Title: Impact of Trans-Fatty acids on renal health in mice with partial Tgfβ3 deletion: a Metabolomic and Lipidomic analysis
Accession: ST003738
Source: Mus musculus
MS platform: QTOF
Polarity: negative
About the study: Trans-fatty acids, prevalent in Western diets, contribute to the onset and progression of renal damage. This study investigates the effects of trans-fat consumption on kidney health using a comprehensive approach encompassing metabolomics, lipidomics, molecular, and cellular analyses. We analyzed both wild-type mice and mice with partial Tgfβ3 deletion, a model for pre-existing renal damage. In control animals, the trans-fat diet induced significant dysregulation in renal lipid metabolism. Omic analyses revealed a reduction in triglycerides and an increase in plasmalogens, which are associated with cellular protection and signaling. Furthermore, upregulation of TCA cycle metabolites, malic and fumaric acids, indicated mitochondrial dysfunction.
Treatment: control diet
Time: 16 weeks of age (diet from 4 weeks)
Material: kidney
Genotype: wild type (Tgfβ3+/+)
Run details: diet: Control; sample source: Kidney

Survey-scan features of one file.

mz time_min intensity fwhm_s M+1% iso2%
472.177 2.53 1.3e3 14 - -
207.980 2.53 1.0e3 17 - -
794.444 2.53 1.0e3 34 - -
608.355 2.54 3.0e3 10 34 -
530.324 2.54 1.1e3 5 - -
536.299 2.56 1.7e3 7 - -
271.228 2.56 1.2e3 10 - -
720.409 2.58 3.8e3 21 40 -
762.422 2.58 1.2e3 41 46 -
130.888 2.58 1.0e3 84 - -
596.356 2.59 2.3e3 9 31 -
734.143 2.59 2.3e3 17 37 -
692.378 2.59 1.5e3 19 - -
653.302 2.59 1.4e3 8 - -
724.370 2.59 1.1e3 10 - -
750.419 2.59 1.1e3 48 - -
520.266 2.61 4.2e3 7 27 -
552.203 2.61 3.4e3 8 32 -
597.200 2.61 2.1e3 7 - -
550.316 2.61 1.8e3 9 - -
642.362 2.61 1.5e3 12 40 -
225.003 2.61 1.4e3 162 - -
776.435 2.61 1.4e3 21 - -
542.248 2.61 1.3e3 6 - -
551.195 2.61 1.2e3 8 - -
518.249 2.61 1.0e3 21 - -
614.346 2.63 3.3e3 11 37 -
417.212 2.63 2.2e3 17 40 -
946.536 2.63 1.3e3 104 - -
255.942 2.63 1.1e3 98 - -
409.236 2.64 2.8e3 16 - -
947.608 2.64 1.2e3 8 - -
595.189 2.64 1.1e3 17 - -
152.995 2.66 1.4e3 27 - -
610.369 2.66 1.2e3 11 - -
753.241 2.66 1.1e3 13 - -
608.039 2.68 1.8e3 108 - -
648.352 2.68 1.3e3 20 - -
770.445 2.68 1.3e3 11 - -
530.305 2.68 1.2e3 7 - -
640.256 2.69 4.3e3 12 34 -
1035.662 2.69 2.0e3 7 41 -
708.244 2.69 1.5e3 17 - -
256.934 2.69 1.2e3 28 - -
606.327 2.69 1.2e3 5 - -
688.261 2.69 1.1e3 12 - -
708.406 2.69 1.1e3 45 71 -
671.275 2.71 2.3e3 11 32 -
714.414 2.71 1.3e3 20 - -
676.309 2.71 1.2e3 13 - -
670.288 2.71 1.1e3 14 - -
533.023 2.73 2.8e3 188 - -
311.962 2.73 1.3e3 126 - -
221.973 2.73 1.2e3 14 - -
367.232 2.73 1.1e3 25 - -
684.408 2.74 3.3e3 11 - -
447.252 2.74 1.5e3 11 - -
262.912 2.74 1.2e3 212 - -
706.393 2.76 1.7e3 24 - -
753.438 2.76 1.6e3 21 - -
754.446 2.76 1.6e3 44 36 -
592.324 2.78 3.2e3 22 - -
948.545 2.78 1.3e3 69 53 -
634.335 2.78 1.1e3 16 - -
182.897 2.78 1.1e3 44 - -
632.354 2.78 1.0e3 23 - -
176.950 2.79 1.2e3 110 - -
349.128 2.79 1.1e3 131 - -
236.952 2.79 1.1e3 8 - -
752.435 2.81 3.7e3 19 - -
636.352 2.81 1.4e3 10 - -
636.383 2.81 1.0e3 7 - -
734.422 2.83 1.7e3 34 43 -
668.375 2.83 1.0e3 15 - -
546.192 2.86 3.4e3 7 - -
578.312 2.86 2.8e3 12 - -
606.339 2.86 1.5e3 17 - -
536.163 2.86 1.1e3 5 - -
620.357 2.88 3.8e3 16 34 -
562.315 2.88 1.8e3 8 - -
447.271 2.88 1.1e3 5 - -
517.239 2.88 1.1e3 15 - -
469.239 2.89 3.5e3 7 25 -
488.164 2.89 1.9e3 7 - -
522.192 2.91 3.4e3 7 27 -
431.317 2.91 2.5e3 7 23 -
443.240 2.91 1.4e3 16 - -
764.433 2.91 1.0e3 43 - -
576.330 2.93 3.0e3 9 33 -
682.392 2.93 2.6e3 13 31 -
477.322 2.93 1.7e3 10 - -
493.240 2.93 1.6e3 7 - -
230.956 2.93 1.3e3 356 - -
640.380 2.93 1.2e3 11 - -
650.368 2.94 4.1e3 13 38 -
281.249 2.94 3.9e3 10 22 -
546.281 2.94 3.3e3 10 35 -
680.379 2.94 2.8e3 16 36 -
578.218 2.94 2.7e3 9 33 -
623.218 2.94 1.9e3 9 - -
